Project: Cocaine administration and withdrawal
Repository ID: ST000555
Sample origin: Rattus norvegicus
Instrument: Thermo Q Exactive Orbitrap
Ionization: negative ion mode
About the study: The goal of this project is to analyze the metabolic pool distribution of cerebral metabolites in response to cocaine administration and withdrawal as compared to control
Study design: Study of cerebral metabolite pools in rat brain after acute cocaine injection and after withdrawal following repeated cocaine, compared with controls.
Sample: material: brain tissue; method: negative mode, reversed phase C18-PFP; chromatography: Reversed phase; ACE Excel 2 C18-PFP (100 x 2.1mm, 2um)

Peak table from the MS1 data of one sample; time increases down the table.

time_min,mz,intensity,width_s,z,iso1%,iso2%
5.95,757.4,1.3e4,8,-,-,-
5.95,995.9,1.2e4,5,-,-,-
5.95,944.3,9.9e3,2,-,-,-
5.96,762.5,3.1e4,10,-,-,-
5.96,299.4,2.4e4,2,-,-,-
5.96,683.4,2.3e4,5,-,-,-
5.96,637.3,2.2e4,5,-,-,-
5.96,987.3,2.1e4,1,-,-,-
5.96,800.3,1.9e4,5,-,-,-
5.96,847.7,1.8e4,3,-,-,-
5.96,870.5,1.8e4,5,-,-,-
5.96,819.2,1.7e4,10,-,-,-
5.96,931.4,1.6e4,2,-,-,-
5.96,892.5,1.6e4,4,1,70,-
5.96,838.2,1.5e4,7,-,-,-
5.96,269.3,1.1e4,6,-,-,-
5.96,928.8,1.0e4,2,-,-,-
5.96,922.9,9.4e3,3,1,59,-
5.96,943.0,8.0e3,3,-,-,-
5.96,868.4,7.8e3,3,-,-,-
5.96,939.4,7.7e3,4,-,-,-
5.96,993.9,7.3e3,9,-,-,-
5.96,816.6,6.5e3,8,-,-,-
5.96,375.3,6.3e3,5,-,-,-
5.96,335.3,5.9e3,7,-,-,-
5.96,976.3,2.5e4,4,-,-,-
5.96,724.6,2.5e4,8,-,-,-
5.96,901.7,1.3e4,5,-,-,-
5.96,428.9,1.3e4,2,-,-,-
5.96,887.9,1.3e4,2,-,-,-
5.96,990.8,1.2e4,3,-,-,-
5.96,723.5,1.2e4,7,-,-,-
5.96,758.8,1.1e4,4,-,-,-
5.96,273.2,1.0e4,2,-,-,-
5.96,951.6,9.9e3,5,-,-,-
5.96,868.2,7.7e3,7,-,-,-
5.96,750.6,5.9e3,4,-,-,-
5.97,398.5,1.9e4,2,-,-,-
5.97,829.3,1.8e4,2,-,-,-
5.97,429.5,1.5e4,7,-,-,-
5.97,859.6,1.4e4,7,-,-,-
5.97,627.0,1.1e4,6,-,-,-
5.97,394.6,1.1e4,3,-,-,-
5.97,879.2,1.1e4,10,-,-,-
5.97,986.1,1.1e4,3,-,-,-
5.97,649.5,8.9e3,9,-,-,-
5.97,397.6,8.6e3,4,-,-,-
5.97,754.6,7.5e3,5,-,-,-
5.97,623.3,6.6e3,2,-,-,-
5.97,558.1,5.8e3,4,-,-,-
5.98,966.7,2.6e4,2,-,-,-
5.98,819.7,2.0e4,4,-,-,-
5.98,845.6,1.9e4,2,-,-,-
5.98,655.5,1.3e4,10,-,-,-
5.98,823.1,1.3e4,2,-,-,-
5.98,906.2,1.3e4,2,-,-,-
5.98,729.7,1.0e4,4,-,-,-
5.98,621.5,1.0e4,5,-,-,-
5.98,909.3,9.3e3,4,-,-,-
5.98,171.2,8.7e3,4,-,-,-
5.98,828.1,7.8e3,5,-,-,-
5.98,705.4,7.0e3,3,-,-,-
5.98,896.2,6.1e3,4,-,-,-
5.98,698.5,5.8e3,5,-,-,-
5.98,354.9,2.7e4,12,-,-,-
5.98,630.8,1.8e4,6,-,-,-
5.98,940.1,1.4e4,2,-,-,-
5.98,695.0,7.4e3,4,-,-,-
5.98,983.8,7.2e3,3,-,-,-
5.98,955.0,6.7e3,5,-,-,-
5.98,585.4,6.2e3,6,-,-,-
5.98,264.6,5.9e3,6,-,-,-
5.98,643.2,5.9e3,3,-,-,-
5.99,979.1,3.5e4,5,1,57,-
5.99,355.5,2.1e4,2,-,-,-
5.99,976.7,1.8e4,5,-,-,-
5.99,452.4,1.7e4,2,1,39,-
5.99,700.6,1.4e4,8,-,-,-
5.99,435.4,1.3e4,4,-,-,-
5.99,665.2,1.0e4,3,-,-,-
5.99,364.5,9.9e3,5,-,-,-
5.99,356.4,9.3e3,2,-,-,-
5.99,556.1,8.3e3,2,-,-,-
5.99,755.5,8.2e3,2,-,-,-
5.99,915.4,7.7e3,3,-,-,-
5.99,385.1,7.5e3,6,-,-,-
5.99,983.4,6.0e3,3,-,-,-
6.00,979.8,2.6e4,4,-,-,-
6.00,656.7,2.3e4,5,-,-,-
6.00,849.5,1.9e4,9,-,-,-
6.00,632.1,1.6e4,8,-,-,-
6.00,852.2,1.5e4,3,-,-,-
6.00,85.0,1.3e4,31,-,-,-
6.00,796.4,1.2e4,11,-,-,-
6.00,603.4,1.1e4,12,-,-,-
6.00,606.3,1.1e4,4,-,-,-
6.00,862.2,7.8e3,3,-,-,-
6.00,557.4,6.7e3,3,-,-,-
6.00,431.4,6.2e3,5,-,-,-
6.00,641.9,5.9e3,3,-,-,-
6.00,603.9,1.8e4,3,-,-,-
6.00,892.0,1.5e4,11,-,-,-
6.00,650.6,1.4e4,5,-,-,-
6.00,665.9,1.4e4,4,-,-,-
6.00,604.7,1.2e4,9,-,-,-
6.00,860.5,1.0e4,5,-,-,-
6.00,730.7,1.0e4,14,-,-,-
6.00,721.5,8.6e3,5,-,-,-
6.00,970.7,8.3e3,4,-,-,-
6.00,787.4,7.5e3,3,-,-,-
6.00,591.7,6.8e3,2,-,-,-
6.01,846.2,2.2e4,5,1,64,-
6.01,819.2,1.2e4,3,-,-,-
6.01,881.4,1.1e4,5,1,47,-
6.01,729.5,1.0e4,15,-,-,-
6.01,667.2,8.5e3,6,-,-,-
6.01,428.4,8.1e3,5,-,-,-
6.01,859.3,7.5e3,2,-,-,-
6.01,974.6,7.0e3,7,-,-,-
6.02,763.5,2.0e4,7,-,-,-
6.02,703.5,9.3e3,6,-,-,-
6.02,910.7,9.0e3,6,-,-,-
6.02,779.7,9.0e3,4,-,-,-
6.02,907.5,8.9e3,3,-,-,-
6.02,684.9,7.8e3,3,-,-,-
6.02,423.5,7.3e3,6,-,-,-
6.02,850.5,6.7e3,5,-,-,-
6.03,682.9,3.0e4,5,-,-,-
6.03,782.1,2.6e4,3,-,-,-
6.03,761.8,2.4e4,3,-,-,-
6.03,808.5,2.2e4,8,-,-,-
6.03,595.4,1.9e4,6,-,-,-
6.03,885.7,1.5e4,5,-,-,-
6.03,901.3,1.3e4,4,-,-,-
6.03,888.2,1.1e4,5,-,-,-
6.03,601.3,1.0e4,2,-,-,-
6.03,634.4,1.0e4,4,-,-,-
6.03,686.7,9.8e3,13,-,-,-
6.03,899.4,9.0e3,5,-,-,-
6.03,940.6,8.7e3,5,-,-,-
6.03,357.3,6.9e3,10,-,-,-
6.03,785.7,6.9e3,3,-,-,-
6.03,693.1,6.8e3,7,-,-,-
6.03,737.5,6.3e3,4,-,-,-
6.03,929.8,2.0e4,2,-,-,-
6.03,830.2,1.6e4,16,-,-,-
6.03,327.4,1.4e4,2,-,-,-
6.03,911.6,1.1e4,3,-,-,-
6.03,451.4,9.1e3,7,-,-,-
6.03,880.6,8.9e3,3,-,-,-
6.03,936.4,7.9e3,3,-,-,-
6.03,784.1,7.3e3,2,-,-,-
6.03,370.4,6.6e3,4,-,-,-
6.03,694.5,6.4e3,3,-,-,-
6.04,712.5,2.0e4,9,-,-,-
6.04,956.3,1.5e4,2,1,38,-
6.04,702.7,1.1e4,4,-,-,-
6.04,996.1,1.0e4,6,1,57,-
6.04,507.5,9.1e3,5,-,-,-
6.04,733.9,9.1e3,5,-,-,-
6.04,710.4,8.1e3,4,-,-,-
6.04,851.6,6.9e3,3,-,-,-
6.04,251.0,6.7e3,3,-,-,-
6.04,913.4,6.3e3,5,-,-,-
6.04,679.3,6.1e3,8,-,-,-
6.05,804.4,1.5e4,6,-,-,-
6.05,791.6,1.5e4,5,-,-,-
6.05,766.1,1.3e4,4,1,47,-
6.05,696.5,1.2e4,6,1,70,-
6.05,829.0,9.7e3,5,-,-,-
6.05,406.5,9.3e3,7,-,-,-
6.05,673.9,8.2e3,4,-,-,-
6.05,971.6,8.1e3,8,-,-,-
6.05,356.8,7.5e3,3,-,-,-
6.05,840.1,7.3e3,2,-,-,-
6.05,479.3,6.4e3,4,-,-,-
6.05,889.8,3.4e4,5,-,-,-
6.05,887.5,2.2e4,5,-,-,-
6.05,343.3,1.6e4,3,-,-,-
6.05,842.0,1.5e4,7,-,-,-
6.05,836.4,1.1e4,3,-,-,-
6.05,677.6,1.0e4,2,-,-,-
6.05,945.4,9.1e3,10,-,-,-
6.05,923.8,9.0e3,6,-,-,-
6.05,938.7,7.6e3,4,-,-,-
6.05,400.0,7.6e3,2,-,-,-
6.05,816.9,7.2e3,4,-,-,-
6.05,998.0,6.4e3,4,-,-,-
6.05,695.8,6.1e3,3,-,-,-
6.06,329.4,3.3e4,3,-,-,-
6.06,682.3,2.1e4,3,-,-,-
6.06,912.2,1.9e4,2,-,-,-
6.06,902.9,1.6e4,7,-,-,-
6.06,633.9,1.6e4,11,-,-,-
6.06,798.1,1.3e4,10,-,-,-
6.06,958.3,1.3e4,9,-,-,-
6.06,990.3,1.2e4,8,1,70,-
6.06,879.7,1.2e4,6,-,-,-
6.06,638.8,1.1e4,3,-,-,-
6.06,726.8,8.5e3,3,-,-,-
